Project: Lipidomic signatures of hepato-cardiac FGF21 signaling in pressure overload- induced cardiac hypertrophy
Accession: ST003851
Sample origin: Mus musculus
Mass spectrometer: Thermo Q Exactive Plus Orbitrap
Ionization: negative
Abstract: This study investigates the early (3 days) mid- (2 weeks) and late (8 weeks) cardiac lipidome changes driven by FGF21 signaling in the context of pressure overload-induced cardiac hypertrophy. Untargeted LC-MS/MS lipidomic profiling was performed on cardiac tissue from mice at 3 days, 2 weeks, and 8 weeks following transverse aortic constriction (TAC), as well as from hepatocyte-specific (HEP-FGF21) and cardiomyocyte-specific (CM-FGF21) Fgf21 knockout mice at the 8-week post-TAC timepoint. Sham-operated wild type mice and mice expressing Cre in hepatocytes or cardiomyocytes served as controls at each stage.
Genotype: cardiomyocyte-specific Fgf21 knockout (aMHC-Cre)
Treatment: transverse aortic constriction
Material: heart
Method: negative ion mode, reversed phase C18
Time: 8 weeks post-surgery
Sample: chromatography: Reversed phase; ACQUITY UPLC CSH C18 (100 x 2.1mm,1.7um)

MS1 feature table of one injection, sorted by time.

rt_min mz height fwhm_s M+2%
9.54 949.4256 9.5e5 9 -
9.54 946.4259 7.6e5 9 67
9.54 768.5565 6.4e5 11 -
9.54 180.8584 5.1e5 19 -
9.54 890.4651 4.9e5 11 -
9.54 581.5266 4.0e5 22 -
9.57 774.5451 8.8e7 10 14
9.57 745.6109 7.5e5 16 14
9.57 751.5480 6.9e5 11 -
9.58 923.4742 6.4e5 17 20
9.58 174.8597 4.1e5 16 -
9.59 614.5198 4.3e5 9 -
9.62 596.5263 1.2e7 8 8
9.62 800.5606 2.6e6 10 14
9.62 710.5039 6.3e5 9 13
9.63 613.5162 1.1e6 9 -
9.65 158.9743 2.3e6 338 -
9.65 158.0810 4.8e5 111 -
9.69 804.5560 6.3e6 11 14
9.69 325.1847 1.1e6 106 -
9.77 868.6086 1.4e6 14 16
9.85 790.5980 7.5e5 21 -
9.90 242.9057 7.6e5 40 -
9.91 243.8993 1.7e6 23 40
9.91 198.9035 5.4e5 31 -
9.93 244.8229 6.5e5 43 -
9.93 199.8502 5.7e5 39 -
9.98 244.8971 1.3e6 31 -
10.01 776.5615 2.7e6 11 12
10.06 160.8915 5.9e5 54 -
10.11 243.8241 6.7e5 43 -
10.11 336.8563 5.3e5 44 -
10.14 792.5563 9.9e6 11 13
10.17 700.5296 2.8e6 12 10
10.19 768.5558 2.7e6 10 11
10.22 844.6089 1.1e6 14 17
10.23 240.8250 5.9e5 45 -
10.23 204.9396 5.0e5 50 -
10.23 245.8242 3.9e5 43 -
10.25 200.8580 1.8e6 44 -
10.25 246.8237 9.7e5 42 -
10.25 201.8582 4.7e5 40 -
10.25 242.8233 4.1e5 43 -
10.32 750.5454 1.5e7 11 12
10.32 325.1848 1.3e6 31 -
10.36 882.6241 9.4e5 12 18
10.40 190.8874 5.5e5 7 -
10.41 906.6243 7.4e5 14 20
10.42 860.5913 4.3e5 57 -
10.43 156.8936 4.6e5 5 -
10.44 776.5611 8.7e6 13 13
10.44 780.5557 1.4e6 11 13
10.47 803.6297 1.3e7 14 13
10.48 829.6450 4.9e5 14 15
10.50 859.5882 7.1e5 61 -
10.52 156.8935 4.6e5 3 -
10.63 806.5927 4.0e6 14 12
10.65 200.8580 1.1e6 18 -
10.65 246.8236 5.7e5 15 -
10.67 245.8946 4.9e5 13 -
10.67 199.8502 4.1e5 15 -
10.68 243.8992 1.3e6 13 -
10.69 244.8970 6.4e5 11 -
10.70 818.5716 4.0e5 10 15
10.70 244.8228 3.9e5 16 -
10.72 156.8936 5.2e5 24 -
10.81 204.9395 5.1e5 20 -
10.83 726.5453 6.6e6 11 10
10.83 856.6638 1.2e6 11 -
10.84 752.5606 5.9e5 13 -
10.85 158.0810 4.5e5 30 -
10.86 855.6604 2.2e6 11 -
10.90 204.9395 4.5e5 3 -
10.92 832.6085 2.0e7 20 14
10.93 829.6453 2.4e6 14 -
10.97 778.5766 5.8e5 12 16
10.98 788.5608 7.6e5 13 15
11.04 156.8936 5.1e5 12 -
11.08 794.5715 1.5e6 12 15
11.13 610.5420 9.4e5 9 7
11.15 818.5718 1.3e6 11 15
11.17 156.8936 5.5e5 15 -
11.25 199.8502 5.2e5 11 -
11.35 728.5612 4.9e5 14 -
11.37 199.8502 5.8e5 3 -
11.38 718.5403 1.4e6 12 9
11.38 858.6241 1.3e6 19 16
11.46 325.1848 1.3e6 65 -
11.47 204.9396 5.0e5 72 -
11.47 790.5402 4.0e5 4 -
11.53 776.5610 9.0e5 15 13
11.55 199.8502 5.7e5 11 -
11.59 817.6453 5.9e5 14 -
11.65 636.5579 6.0e5 9 11
11.65 199.8502 5.8e5 6 -
11.65 201.8581 4.9e5 114 -
11.76 744.5561 4.7e6 14 11
11.76 199.8502 7.1e5 6 -
11.78 246.8236 1.1e6 119 -
11.78 242.8234 4.2e5 117 -
11.85 199.8502 6.8e5 21 -
11.87 325.1848 1.1e6 14 -
11.87 158.8919 4.1e5 213 -
11.99 843.6606 4.9e5 15 16
12.03 794.5715 4.1e5 11 17
12.06 817.6453 3.6e6 15 13
12.15 770.5714 5.3e5 14 -
12.26 160.8915 6.5e5 159 -
12.26 156.8936 6.0e5 73 -
12.30 199.8502 7.0e5 10 -
12.33 190.8874 7.2e5 160 -
12.35 184.8887 4.4e5 212 -
12.36 199.8502 7.1e5 11 -
12.55 244.8229 8.0e5 118 -
12.55 248.8256 4.0e5 118 -
12.57 828.5923 1.4e6 13 -
12.57 778.5765 1.0e6 13 -
12.57 199.8502 5.7e5 10 -
12.57 846.6238 4.8e5 28 -
12.58 204.9396 5.0e5 32 -
12.61 779.5798 5.0e5 14 -
12.61 859.5882 4.0e5 17 -
12.62 802.5768 9.9e6 14 14
12.63 843.6605 8.8e5 18 -
12.67 844.6639 5.4e5 16 -
12.81 200.8580 2.0e6 118 -
12.82 162.8922 9.1e5 215 -
12.82 156.8936 5.9e5 35 -
12.83 159.8926 6.2e5 212 -
12.83 245.8242 4.3e5 114 -
12.85 242.9057 1.0e6 113 -
12.85 188.8866 4.7e5 275 -
12.85 334.8556 4.0e5 116 -
12.86 161.8844 4.5e5 215 -
12.88 199.8502 7.2e5 12 -
12.88 336.8563 6.1e5 118 -
12.89 243.8241 7.1e5 120 -
12.89 240.8250 6.6e5 120 -
12.89 187.8878 4.6e5 223 -
12.94 325.1848 1.3e6 59 -
12.98 204.9395 4.8e5 3 -
13.01 244.8970 4.4e6 17 3
13.01 245.8946 3.2e6 13 -
13.01 198.9034 1.6e6 20 -
13.01 217.8776 6.3e5 26 -
13.02 243.8993 8.6e6 12 -
13.02 702.5451 1.5e6 7 12
13.04 247.8921 4.4e5 12 -
13.06 325.1848 2.1e6 37 -
13.06 780.5924 6.9e5 5 15
13.12 728.5611 3.9e6 4 10
13.12 650.5737 7.2e5 4 -
13.12 758.5714 4.3e5 5 -
13.17 857.6760 3.9e7 5 15
13.17 778.5764 7.1e6 6 12
13.17 874.6661 1.2e6 5 -
13.17 797.6556 4.6e5 5 -
13.17 847.6475 4.5e5 5 -
13.17 839.6195 4.1e5 7 17
13.19 804.5921 3.2e6 6 14
13.19 762.6008 2.1e6 7 11
13.19 745.6108 1.6e6 7 25
13.19 859.5880 1.4e6 8 25
13.19 729.6159 9.5e5 9 12
13.19 725.6421 7.8e5 7 -
13.19 843.5933 7.8e5 13 23
13.19 158.0810 7.0e5 42 -
13.19 742.6323 6.2e5 7 -
13.19 1027.8667 5.1e5 6 26
13.19 581.5268 4.8e5 13 -
13.19 1141.8442 4.5e5 6 33
13.21 831.6608 5.3e7 6 14
13.21 848.6503 1.7e6 6 13
13.21 771.6417 7.5e5 4 21
13.21 821.6316 6.5e5 5 38
13.21 609.5578 5.5e5 13 -
13.21 945.6374 5.2e5 5 -
13.21 1044.8571 4.3e5 10 26
13.25 834.6242 1.0e6 6 14
13.25 730.5768 5.0e5 6 -
13.26 860.6394 3.7e6 8 14
13.28 780.5922 2.5e6 4 13
13.29 754.5765 6.3e6 4 10
13.31 806.6082 6.0e5 4 -
13.37 638.5737 8.4e6 4 9
13.37 655.5640 2.7e6 4 -
13.37 752.5509 4.9e5 4 -
13.39 244.8970 1.7e6 12 -
13.39 746.5717 8.1e5 4 -
13.39 756.5922 8.0e5 6 -
13.41 772.5872 3.9e6 5 12
13.43 845.6481 5.7e5 4 -
13.45 690.6051 3.4e6 4 11
13.45 828.6584 1.8e6 4 -
13.45 859.6928 1.2e6 5 12
13.45 707.5952 1.1e6 4 -
13.48 664.5896 4.9e6 4 9
13.48 681.5795 1.6e6 4 -
13.48 833.6772 9.6e5 6 16
13.48 778.5664 3.9e5 4 -
